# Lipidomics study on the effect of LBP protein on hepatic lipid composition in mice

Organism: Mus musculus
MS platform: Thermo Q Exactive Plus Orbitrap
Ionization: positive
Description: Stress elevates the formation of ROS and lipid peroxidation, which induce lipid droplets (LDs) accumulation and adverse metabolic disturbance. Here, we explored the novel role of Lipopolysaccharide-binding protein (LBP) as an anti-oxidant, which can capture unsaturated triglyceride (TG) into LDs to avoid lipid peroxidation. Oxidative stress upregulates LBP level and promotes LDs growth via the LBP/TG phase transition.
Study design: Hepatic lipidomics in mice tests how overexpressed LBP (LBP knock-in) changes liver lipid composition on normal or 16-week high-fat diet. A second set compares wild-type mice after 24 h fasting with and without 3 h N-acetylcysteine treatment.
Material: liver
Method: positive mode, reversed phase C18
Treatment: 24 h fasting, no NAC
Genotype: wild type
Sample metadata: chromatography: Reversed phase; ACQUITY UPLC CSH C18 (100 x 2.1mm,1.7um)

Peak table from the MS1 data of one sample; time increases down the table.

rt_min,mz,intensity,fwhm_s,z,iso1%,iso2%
14.98,1445.9391,3.5e6,7,1,94,-
14.98,229.1804,3.5e6,6,2,20,-
14.98,937.6670,2.5e6,9,-,-,-
14.98,947.7759,2.3e6,10,-,-,-
14.98,229.4312,2.2e6,6,-,-,-
14.98,229.1877,2.1e6,6,-,-,-
14.98,229.4384,1.4e6,6,-,-,-
14.98,959.7903,1.2e6,6,-,-,-
15.00,884.7292,2.4e6,21,1,82,-
15.00,826.6898,2.1e6,7,1,75,-
15.00,571.4709,1.8e6,7,-,-,-
15.00,784.5802,1.3e6,44,1,53,-
15.00,958.7852,1.1e6,7,-,-,-
15.02,908.7909,3.3e6,7,1,78,-
15.04,934.8039,3.1e6,16,1,48,-
15.04,617.5131,2.3e6,17,1,48,-
15.04,934.7480,1.2e6,7,-,-,-
15.06,1471.9509,1.1e7,13,1,98,-
15.06,972.7905,9.1e6,12,-,-,-
15.06,936.7607,5.0e6,7,1,66,-
15.06,235.6842,4.9e6,11,2,25,-
15.06,782.5677,4.7e6,45,-,-,-
15.06,235.9351,3.5e6,11,-,-,-
15.06,1497.0377,3.0e6,16,-,-,-
15.06,366.7450,2.8e6,12,2,44,-
15.06,366.9958,2.5e6,10,-,-,-
15.06,636.6643,2.4e6,5,-,-,-
15.06,235.9426,2.2e6,11,-,-,-
15.06,960.7610,1.6e6,5,1,65,-
15.06,366.7593,1.1e6,18,2,58,-
15.06,367.0101,1.1e6,11,-,-,-
15.06,1551.0971,1.1e6,13,-,-,-
15.08,738.6591,6.9e6,6,1,46,16
15.08,962.7737,3.4e6,5,1,76,-
15.08,983.7827,1.7e6,10,-,-,-
15.08,850.4964,1.6e6,11,-,-,-
15.10,980.7691,6.1e6,5,1,64,28
15.10,1076.8630,3.5e6,5,1,57,-
15.10,248.4391,2.9e6,5,-,-,-
15.10,337.2724,2.5e6,16,-,-,-
15.10,210.1329,1.2e6,14,-,-,-
15.12,939.7821,8.6e6,7,-,-,-
15.12,878.7228,6.6e6,12,1,56,-
15.12,223.1806,5.7e6,6,2,18,-
15.12,977.8334,4.7e6,14,1,47,-
15.12,248.1883,4.2e6,5,-,-,-
15.12,223.1876,3.9e6,6,-,-,-
15.12,223.4314,3.8e6,6,-,-,-
15.12,301.2301,3.5e6,8,-,-,-
15.12,963.8236,3.4e6,6,-,-,-
15.12,223.4383,2.6e6,6,-,-,-
15.12,647.5025,2.5e6,11,-,-,-
15.12,248.1964,2.4e6,6,-,-,-
15.12,908.7288,2.3e6,5,-,-,-
15.12,1062.8485,2.1e6,6,1,97,-
15.12,595.4715,2.0e6,6,-,-,-
15.12,913.6623,2.0e6,5,1,67,-
15.12,997.7229,2.0e6,5,-,-,-
15.12,875.7128,2.0e6,6,-,-,-
15.12,248.4471,1.7e6,6,-,-,-
15.12,1048.8284,1.2e6,7,-,-,-
15.12,899.7036,1.0e6,11,-,-,-
15.14,904.7369,1.1e7,14,1,61,-
15.14,793.7042,4.7e6,13,1,23,-
15.14,964.7906,4.1e6,8,1,73,-
15.14,947.7083,4.0e6,6,1,57,-
15.14,235.6919,3.3e6,11,-,-,-
15.14,1042.7865,3.1e6,8,-,-,-
15.14,848.7663,2.2e6,8,1,61,-
15.14,523.4497,1.6e6,12,-,-,-
15.14,960.8150,1.0e6,11,-,-,-
15.16,888.7636,1.7e7,7,1,60,-
15.16,1018.7842,1.4e7,8,1,79,-
15.16,533.5257,1.2e7,5,1,38,-
15.16,854.7205,8.6e6,19,-,-,-
15.16,678.6751,5.5e6,6,1,66,-
15.16,1026.8484,5.0e6,7,1,78,-
15.16,1012.8344,4.0e6,11,1,64,33
15.16,954.7506,3.7e6,7,-,-,-
15.16,660.6634,2.9e6,5,-,-,-
15.16,216.6769,2.3e6,7,-,-,-
15.16,936.8067,2.2e6,8,-,-,-
15.16,1044.7973,2.0e6,5,1,102,-
15.16,984.7916,1.8e6,10,-,-,-
15.16,963.6799,1.5e6,7,-,-,-
15.16,999.8181,1.4e6,11,-,-,-
15.16,811.6025,1.3e6,46,-,-,-
15.16,834.7142,1.3e6,5,-,-,-
15.16,569.4539,1.2e6,6,-,-,-
15.18,914.7780,1.6e7,7,1,66,-
15.18,828.7062,1.6e7,10,1,59,18
15.18,800.7469,4.4e6,5,1,80,-
15.18,1517.0154,3.6e6,13,1,102,-
15.18,798.6742,2.9e6,5,-,-,-
15.18,856.7304,2.4e6,18,-,-,-
15.18,951.8161,2.4e6,13,-,-,-
15.18,871.6757,1.6e6,9,1,58,-
15.18,761.5864,1.4e6,44,-,-,-
15.18,787.6023,1.2e6,48,-,-,-
15.20,625.5185,7.2e6,10,1,44,14
